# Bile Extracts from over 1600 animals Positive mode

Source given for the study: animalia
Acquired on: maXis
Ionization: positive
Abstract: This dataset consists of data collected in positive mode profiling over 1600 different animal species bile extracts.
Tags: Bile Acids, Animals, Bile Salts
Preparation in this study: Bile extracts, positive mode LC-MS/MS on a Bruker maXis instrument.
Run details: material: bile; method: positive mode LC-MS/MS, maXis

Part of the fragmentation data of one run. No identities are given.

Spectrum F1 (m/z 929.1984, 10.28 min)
151.0562;2  216.9192;3  223.0693;2  226.9478;3  237.0762;4  239.0883;2  290.0341;3  299.0526;2  301.0417;3  326.0616;3  355.0665;2  357.0728;3  360.0358;2  371.0947;3  374.0878;2  431.0758;2  900.0147;2  925.2842;2  926.2406;3  927.2703;3  927.4048;2  929.2041;100

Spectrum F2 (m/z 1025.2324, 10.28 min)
136.9983;7  167.0521;5  239.0988;3  285.0404;4  299.0437;5  355.0735;6  359.0488;6  433.0703;10  434.0699;4  467.0218;4  467.0994;31  468.1078;12  469.0681;5  469.0999;5  470.1023;3  507.0931;31  508.0972;9  509.1016;4  541.1205;100  541.9436;3  542.1228;56  543.1159;31  544.1274;8  545.1125;3  581.0760;5  581.1173;9  582.1093;5  583.0813;3  583.1180;4  615.0458;5  615.1393;29  616.1331;14  617.0956;6  617.1557;7  689.1450;5  690.1546;7

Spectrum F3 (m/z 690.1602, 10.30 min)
167.0497;6  168.0659;3  221.0490;3  225.0409;9  227.0323;3  229.0194;2  239.0736;3  239.0955;4  240.0811;2  241.0894;7  286.0043;3  287.0056;2  299.0487;5  301.0606;2  302.0628;2  303.0539;2  355.0663;5  356.0653;6  357.0335;3  357.0650;6  358.0685;4  359.0315;5  360.0290;9  360.9862;3  361.0210;12  362.0287;8  363.0303;4  420.0068;2  421.9971;2  429.0970;4  430.0901;4  431.0882;4  432.0659;3  433.0805;4  686.4301;4  690.1561;100

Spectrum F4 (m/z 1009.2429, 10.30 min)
808.4944;1  1004.2439;8  1004.9629;2  1005.2459;96  1006.2461;100  1007.0612;4  1007.2437;69  1009.2485;13

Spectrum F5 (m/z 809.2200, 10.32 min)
146.9779;1  181.0712;1  184.0654;1  223.0604;1  224.0526;1  225.0398;1  225.0665;2  226.9439;1  227.0202;1  237.0778;55  238.0299;2  238.0798;19  239.0752;22  240.0447;1  240.0795;2  241.0788;1  255.0791;1  265.2746;1  299.0602;1  311.0673;1  311.1026;3  312.0910;2  313.0948;3  314.1030;1  355.0544;1  359.0200;1  386.1135;1  488.2389;1  552.2164;1  552.2516;1  806.2136;1  806.4989;1  806.5503;1  806.6483;4  807.6492;4  809.2161;100

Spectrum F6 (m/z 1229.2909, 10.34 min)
355.0765;3  433.0728;5  433.9829;3  434.0815;3  467.0999;23  468.1040;14  469.0855;5  470.1084;4  507.0951;18  508.0937;6  509.0899;6  540.9650;4  541.0025;4  541.1201;66  542.1232;32  543.1279;19  544.1183;7  545.1312;3  581.1039;7  582.1132;5  583.0949;3  603.0920;9  604.0968;5  605.0736;3  615.1428;14  616.1407;9  617.1219;5  1003.2555;3  1005.2116;3  1047.2240;3  1226.3381;4  1226.9263;3  1227.0127;3  1227.0868;6  1227.2841;77  1229.2870;100

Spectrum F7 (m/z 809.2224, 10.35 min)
103.0267;1  146.9669;1  167.0527;1  167.9774;2  181.0582;2  184.0746;2  185.9898;1  200.9502;1  202.0923;1  223.0599;3  224.0619;1  237.0773;68  238.0179;1  238.0782;28  239.0751;21  240.0779;7  241.0643;1  297.0576;1  300.0594;1  301.0603;1  311.0951;3  312.0709;1  312.1010;3  313.0901;2  355.0709;2  356.0644;1  487.2393;1  552.2464;2  605.4385;1  765.3998;1  806.6443;8  807.4619;1  807.5374;1  807.6417;4  809.2204;100

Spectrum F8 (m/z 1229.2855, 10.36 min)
355.0652;4  359.0288;4  371.1033;4  433.0759;7  467.1042;31  468.0998;10  469.0826;6  507.0897;27  508.0793;8  509.0848;12  510.0994;4  541.1210;90  542.0203;3  542.1161;40  543.1109;24  544.0985;9  544.1394;4  581.1110;7  582.1161;8  603.0945;6  604.0839;9  605.1022;9  606.0816;4  615.1451;11  616.1060;7  616.1536;12  617.1439;7  689.1580;4  1026.2220;3  1047.2015;4  1048.2257;6  1049.2100;4  1050.2123;4  1227.0760;8  1227.2867;100  1229.2821;90

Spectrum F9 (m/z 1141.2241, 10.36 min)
226.9467;5  362.9234;2  467.0941;8  507.0958;9  508.1050;3  509.0718;3  541.0432;3  541.1236;15  542.1204;8  543.1187;7  544.0911;4  544.1329;3  582.1044;2  615.1407;5  1002.9062;3  1003.1387;13  1003.2476;100  1004.0278;3  1004.1082;11  1004.2451;98  1004.9984;5  1005.2466;75  1006.0764;4  1006.2491;41  1007.0670;3  1007.1404;5  1007.2493;31  1008.2395;11  1009.1826;2  1009.2577;3  1137.2533;7  1138.2798;7  1138.9854;3  1139.0836;5  1139.2018;15  1141.2205;18

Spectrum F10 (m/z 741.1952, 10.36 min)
149.0448;13  150.0674;7  167.0508;50  221.0805;5  222.0735;5  225.0381;17  226.0413;12  239.0958;41  240.0966;10  241.0941;8  266.9826;5  281.0540;10  283.0204;6  285.0096;12  286.0007;6  298.9451;4  298.9894;7  299.0587;100  300.0093;6  300.0628;22  301.0561;15  303.0040;6  326.9631;8  336.9225;6  341.0248;7  344.9677;11  355.0458;9  356.0674;4  357.0656;5  359.0239;42  360.0255;20  415.0370;36  416.0415;6  418.9917;11  617.5115;5  739.3343;6

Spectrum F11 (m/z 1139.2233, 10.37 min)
226.9320;4  287.0271;3  362.9158;3  435.0930;3  467.0790;4  468.0912;3  507.0771;7  508.0872;5  509.1040;4  541.1196;20  542.1273;14  543.1271;5  581.0976;4  615.1161;4  615.1534;5  617.1461;3  1003.0809;10  1003.2524;100  1003.8328;4  1004.0253;4  1004.0976;6  1004.2416;95  1005.2462;75  1006.0505;5  1006.0954;5  1006.2511;44  1007.1229;4  1007.2352;19  1008.2606;7  1025.2424;4  1136.2728;4  1136.8862;4  1137.1783;5  1137.2522;13  1137.3182;9  1139.2281;18

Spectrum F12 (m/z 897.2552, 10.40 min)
167.0498;2  223.0500;1  225.0580;1  226.0401;1  226.9549;2  227.0427;1  240.0913;2  285.0042;2  286.0046;2  287.0092;1  299.0630;7  300.0652;4  301.0637;3  303.0137;2  355.0632;7  356.0168;1  356.0660;5  357.0664;8  358.0704;2  359.0306;6  360.0389;2  361.0238;2  371.0977;2  373.0918;5  375.0779;2  417.0298;2  419.9845;1  429.0974;2  430.0888;2  431.0738;1  832.6718;2  894.2361;2  894.2875;1  895.1725;2  895.2362;2  897.2568;100

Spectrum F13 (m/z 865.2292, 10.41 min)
167.0449;4  223.0655;4  225.0217;4  225.0502;5  226.9487;7  239.0750;4  242.0813;3  266.9931;4  270.9820;5  285.0033;8  299.0589;9  301.0500;5  303.0198;3  323.9943;4  355.0669;18  356.0803;10  357.0639;5  358.0555;5  359.0179;4  360.0345;5  361.0291;8  372.0972;3  373.0517;4  373.1011;6  374.0860;5  375.0813;4  429.0800;3  430.0822;5  431.0864;9  446.0597;3  862.2145;3  863.1686;4  863.2598;8  863.4332;3  863.6539;3  865.2287;100

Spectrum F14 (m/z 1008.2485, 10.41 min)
132.0952;6  134.9982;1  226.9504;2  294.9337;1  355.0655;2  429.0842;1  808.4658;2  809.5129;1  869.2064;2  871.1962;1  897.2519;2  898.2474;1  899.2637;1  1003.1415;1  1003.2480;5  1003.9915;2  1004.2493;63  1004.9590;2  1005.0178;4  1005.2436;100  1005.7369;1  1006.0058;3  1006.2513;67  1008.2477;17

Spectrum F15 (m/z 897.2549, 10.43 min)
167.0517;2  223.0591;1  225.0414;1  227.0359;1  239.0915;1  240.0957;1  281.0499;1  285.0110;2  286.0085;1  287.0082;1  297.0813;1  299.0608;5  300.0601;2  301.0588;2  302.0635;1  303.0216;1  355.0683;8  356.0676;5  357.0685;5  358.0686;2  359.0286;4  360.0286;2  361.0283;2  371.0923;2  372.1005;1  373.0875;2  374.0899;1  375.0806;1  429.0836;1  430.0903;1  431.0900;1  432.0911;1  445.1181;1  447.1091;1  895.2230;1  897.2565;100

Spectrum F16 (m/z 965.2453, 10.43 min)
167.0527;5  179.0456;4  225.0430;3  239.0945;5  253.0621;4  299.0593;8  300.0603;3  327.0838;8  328.0836;3  355.0684;6  359.0312;5  401.1030;61  402.1049;21  403.0988;11  429.0824;4  467.1030;16  468.1041;7  469.1022;5  475.1199;24  476.1214;11  477.1275;3  541.1206;63  542.1224;29  543.1221;19  544.1191;8  615.1411;12  616.1351;7  617.1346;4  897.2561;100  898.0981;3  898.2542;75  899.0673;4  899.2557;63  900.2504;31  901.2637;11  902.2443;5

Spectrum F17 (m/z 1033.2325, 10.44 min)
401.0981;5  475.1093;1  541.1185;3  897.2561;100  897.9231;1  898.0206;2  898.2560;77  899.0298;2  899.2568;59  900.1505;4  900.2526;25  901.1099;1  901.2506;12  902.2283;3  1031.2220;2  1031.2952;1  1033.2179;1

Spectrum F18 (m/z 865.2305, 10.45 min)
133.0914;3  169.0347;5  223.0591;5  237.0782;4  253.1387;3  299.0610;5  300.0742;4  355.0750;4  356.0733;5  359.0172;5  431.0853;3  675.1959;19  676.0671;3  676.1511;5  676.2046;6  677.1945;6  749.2057;7  750.2319;8  751.2167;3  752.2331;4  821.2264;13  821.9045;3  822.1467;3  822.2505;15  823.1440;4  823.2299;15  824.2360;5  825.2332;5  862.6723;6  863.2881;100  863.4439;5  863.7067;6

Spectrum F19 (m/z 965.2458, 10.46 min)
167.0515;4  239.0959;5  253.0596;7  299.0554;10  300.0580;3  327.0857;11  328.0899;3  355.0718;6  359.0285;6  401.0200;4  401.1005;65  402.1033;23  403.0988;10  467.0974;17  468.1026;8  469.0947;5  475.1241;29  476.1158;12  477.1166;6  541.0346;7  541.1220;65  542.1221;32  543.1206;26  544.1259;7  615.1395;13  616.1453;8  617.1454;4  897.0480;4  897.2600;100  898.0376;3  898.2577;83  899.1209;6  899.2548;65  900.2543;33  901.2469;11  902.2564;4

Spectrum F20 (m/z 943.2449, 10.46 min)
167.0520;1  223.0603;2  225.0410;2  237.0800;7  238.0786;3  239.0788;1  240.0870;1  285.0088;2  297.0836;1  299.0569;4  300.0634;3  301.0553;2  303.0171;1  355.0693;7  356.0705;6  357.0659;5  358.0717;1  359.0273;4  360.0224;2  361.0228;2  371.0622;1  371.1046;3  372.0949;1  373.0901;2  374.0920;2  375.0823;1  415.0386;1  429.0924;3  430.0903;2  431.0854;2  445.1198;1  447.1192;1  808.4821;1  940.3240;1  941.2858;1  943.2446;100

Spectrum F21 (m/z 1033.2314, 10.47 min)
104.0666;4  114.0595;3  116.0658;8  118.0778;8  156.9805;3  237.0741;3  355.0680;5  374.0595;3  401.1061;3  447.1015;6  541.0851;3  541.1331;5  543.1118;3  691.1628;2  896.9428;3  897.2525;100  898.1203;4  898.2543;67  899.1205;5  899.2549;64  900.0791;3  900.2516;29  901.1898;3  901.2555;7  943.2277;3  943.2817;3  944.2399;10  945.1554;4  945.2505;9  946.2377;10  947.1953;3  947.2413;3  1030.2098;5  1031.2469;10  1033.2244;5

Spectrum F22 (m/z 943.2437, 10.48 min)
167.0526;1  223.0597;2  225.0370;1  237.0781;6  238.0759;2  239.0779;2  285.0080;1  286.0108;1  287.0070;1  299.0601;3  300.0602;1  301.0575;1  355.0679;7  356.0682;4  357.0662;4  358.0702;1  359.0255;3  360.0264;1  361.0268;2  371.0977;2  372.1014;2  373.0904;2  374.0885;1  375.0772;1  429.0874;2  430.0857;2  431.0856;2  432.0870;1  445.1198;1  447.1149;1  943.2418;100

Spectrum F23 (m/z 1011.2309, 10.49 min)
225.0315;5  299.0509;5  355.0670;2  359.0216;2  373.0709;18  374.0685;4  375.0733;3  446.9687;2  447.0893;60  448.0909;21  449.0841;13  450.0891;3  467.0990;14  468.1028;5  469.1021;4  521.1096;15  522.1122;7  523.1008;5  541.1199;58  542.1226;27  543.1219;15  544.1195;7  545.1266;2  615.0695;2  615.1420;18  616.1418;10  617.1375;5  943.2429;100  944.2429;92  944.9677;2  945.2426;69  946.2419;40  947.2384;14  948.2376;4  1007.2450;3  1008.2444;3

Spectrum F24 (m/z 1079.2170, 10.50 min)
373.0771;1  447.0893;3  448.0877;2  541.1193;2  808.4965;1  942.9626;1  943.2416;100  943.9510;1  944.0217;3  944.2405;89  944.9492;1  944.9995;1  945.2397;71  946.0657;2  946.2435;37  947.0873;1  947.2380;14  948.2444;4  1075.2013;1  1075.2450;1  1076.2428;2  1077.2468;2

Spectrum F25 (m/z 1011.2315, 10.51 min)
151.0114;3  225.0306;5  299.0540;5  355.0667;2  359.0284;2  373.0699;16  374.0741;6  375.0747;2  447.0889;56  448.0893;19  449.0908;10  450.0919;3  467.1019;15  468.1031;6  469.0909;3  521.0327;2  521.1077;15  522.1120;6  523.1104;6  524.1044;2  541.1206;57  542.1219;26  543.1197;20  544.1214;4  615.1419;14  616.1392;10  617.1412;6  618.1418;2  942.9766;2  943.2420;100  944.2433;89  945.0294;2  945.2400;70  946.2433;34  947.2419;16  948.2355;4

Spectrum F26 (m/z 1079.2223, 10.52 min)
447.0946;3  448.0822;2  449.0973;1  521.1084;2  541.1192;2  542.1200;1  615.1237;1  942.9592;1  943.2408;100  943.9236;2  944.2410;87  944.9512;2  945.0375;3  945.0605;3  945.2418;76  946.2415;38  947.0468;2  947.2374;18  948.2394;5  953.3304;1  1007.2155;1  1075.2821;1  1076.2397;1  1076.2936;2  1077.2386;2  1079.2180;1

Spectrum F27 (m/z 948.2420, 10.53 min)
355.0668;2  943.2549;2  944.2422;48  945.2408;100  946.0638;4  946.2410;74  948.2385;19

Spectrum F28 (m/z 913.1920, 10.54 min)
167.0536;2  168.0496;1  223.0585;3  224.0647;1  225.0374;2  225.0555;2  285.0123;2  285.9955;1  287.0106;1  297.0798;1  299.0583;6  300.0547;4  301.0574;2  355.0201;2  355.0691;12  356.0674;5  357.0663;7  358.0554;2  359.0293;4  360.0260;2  361.0219;2  371.0971;4  372.0929;2  373.0778;2  374.0863;2  429.0818;3  430.0755;1  431.0826;1  432.0790;1  445.1195;1  446.1176;1  722.1783;1  909.2719;3  910.2799;3  911.2572;4  913.1933;100

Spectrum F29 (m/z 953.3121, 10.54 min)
168.0477;3  223.0667;4  225.0465;4  239.0901;3  286.0103;3  290.0312;3  299.0497;5  300.0630;2  321.1805;3  326.0618;4  346.8918;2  354.9978;3  355.0646;12  356.0596;6  357.0617;3  358.0620;4  358.9713;4  359.0289;6  361.0157;6  362.0251;3  371.0845;3  373.0651;3  429.0887;5  431.0937;3  453.1765;4  541.1192;3  820.6714;3  858.6024;2  897.2708;3  898.2569;3  949.1667;7  949.2316;10  950.1620;5  950.2336;14  951.2330;8  953.3109;100

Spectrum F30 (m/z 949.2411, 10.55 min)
189.1633;1  299.0641;2  300.0582;1  355.0246;1  355.0677;2  356.0689;2  359.0211;2  371.1051;1  429.0827;2  944.2279;4  944.9875;2  945.2387;77  945.4109;2  945.9760;2  946.2347;100  946.4116;2  946.9877;1  947.2369;69  949.2356;15

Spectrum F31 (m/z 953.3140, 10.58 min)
158.9548;7  167.0547;8  206.0168;9  223.0627;17  225.0424;7  226.9610;8  290.0359;7  299.0618;15  300.0602;11  326.0661;9  355.0127;8  355.0674;21  356.0742;10  357.0251;7  358.0624;10  359.0234;22  359.9823;8  361.0242;8  371.0930;9  372.0938;6  373.0795;12  376.0934;6  429.0771;11  431.0954;8  453.1862;6  541.0607;7  541.1135;8  542.1014;9  820.6724;8  949.1149;7  949.2230;14  950.2330;12  951.1740;8  951.2243;11  951.5624;7  953.3151;100

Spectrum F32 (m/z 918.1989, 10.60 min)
913.1362;1  913.2038;2  914.1935;48  914.8641;1  914.9575;3  915.1939;100  915.8964;1  916.1935;73  918.1922;22

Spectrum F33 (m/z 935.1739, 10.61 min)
167.0475;8  223.0600;13  225.0255;11  225.0429;11  226.9512;10  237.0776;76  238.0787;14  239.0946;16  285.0059;22  297.0777;11  298.9966;8  299.0587;43  355.0681;100  356.0624;29  357.0443;10  357.0806;9  359.0273;49  360.0072;11  361.0232;10  371.0984;35  372.0912;9  373.0769;31  374.0778;9  429.0179;10  429.0864;45  430.0865;8  445.1198;11  467.1019;56  468.1142;12  491.0667;48  492.0582;24  493.0469;13  541.1288;9  931.2427;8  932.1852;11  935.1826;8

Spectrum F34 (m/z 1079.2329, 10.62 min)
226.9491;2  299.0636;2  355.0588;3  356.0513;2  357.0457;2  359.0307;2  362.9269;2  371.0954;3  373.0631;3  373.0931;2  429.0742;2  447.0979;4  449.1103;2  467.1145;1  541.1148;2  788.3936;2  808.4811;5  810.5007;1  942.8912;2  943.0765;2  943.2448;42  943.9324;2  943.9989;2  944.2356;34  945.0574;2  945.2466;32  946.1337;3  946.2459;18  947.2421;8  948.0942;1  948.2509;2  1075.2600;2  1076.2832;3  1076.9022;2  1077.0029;3  1077.2595;100

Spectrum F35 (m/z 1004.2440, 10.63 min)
158.9590;11  167.0556;6  226.9501;25  239.0946;7  260.0630;6  296.0452;7  299.0594;13  356.0628;7  357.0661;6  359.0078;7  361.0248;6  366.9695;6  432.0813;6  468.0895;7  491.0645;20  492.0683;7  493.0521;14  528.8524;6  869.2070;6  935.1953;8  937.2147;8  943.2547;12  944.1855;7  944.2671;9  945.2387;13  946.2397;6  1001.2071;7  1001.3185;8  1002.2009;11  1002.2823;9  1004.2367;100

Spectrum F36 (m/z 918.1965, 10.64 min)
158.9507;2  223.0547;2  264.0702;1  299.0587;2  301.0577;1  357.0738;1  358.0659;1  359.0391;2  429.0895;2  475.1239;1  493.0109;1  781.2061;2  782.4913;1  850.6405;1  850.9940;1  853.6934;1  854.5101;1  913.1824;3  914.1995;51  915.1929;100  915.8428;1  915.8885;2  915.9562;4  916.0507;9  916.1951;76  918.1957;27

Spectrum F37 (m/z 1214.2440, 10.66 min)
467.0880;3  507.0519;1  507.0975;2  541.0192;2  541.1196;15  542.1187;5  543.1166;6  581.1177;5  582.1039;3  583.0870;2  584.1183;2  615.1351;4  616.0814;2  616.1332;3  617.1344;2  655.1320;3  657.1322;2  678.1027;2  1076.8461;2  1076.9941;3  1077.0754;7  1077.2645;98  1078.2620;92  1078.9597;3  1079.0205;3  1079.2653;100  1079.9755;2  1080.0796;3  1080.2625;61  1081.1049;3  1081.2625;33  1082.1432;1  1082.2589;11  1083.2645;4  1084.2598;2  1214.2389;2

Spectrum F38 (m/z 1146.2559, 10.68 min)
211.0180;6  359.0545;3  433.0732;4  434.0724;3  467.1013;25  468.1005;9  469.1020;5  507.0946;14  508.0981;6  509.0905;3  541.1193;100  542.1209;47  543.1191;34  544.1149;11  545.1220;3  581.1119;37  582.1148;23  583.1157;13  584.1088;5  615.1380;33  616.1385;24  617.1337;16  618.1379;5  655.1318;16  656.1364;8  657.1266;5  689.1560;5  690.1594;5  691.1661;3  1077.2672;52  1078.2703;58  1079.0933;3  1079.2665;56  1080.2660;33  1081.2693;18  1082.2632;7

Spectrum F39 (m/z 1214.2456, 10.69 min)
467.1025;3  507.1004;2  508.0819;2  541.1258;12  542.1150;5  543.1229;5  544.0632;1  544.1105;2  581.1137;5  582.1239;3  583.1132;2  584.0952;1  615.0831;1  615.1367;3  616.1362;3  617.1372;1  655.1189;2  689.1403;2  691.1357;1  1077.0193;3  1077.2665;90  1077.9368;1  1077.9972;2  1078.2637;88  1079.0551;5  1079.2668;100  1079.8892;1  1080.0785;4  1080.2698;54  1081.0555;2  1081.2637;29  1082.1088;1  1082.2355;7  1082.2787;8  1083.2592;4  1214.2474;1

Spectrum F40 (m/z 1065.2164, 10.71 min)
359.0272;1  360.0369;1  1062.2720;1  1062.7751;1  1062.9634;1  1063.1089;13  1063.2162;100  1065.2201;91
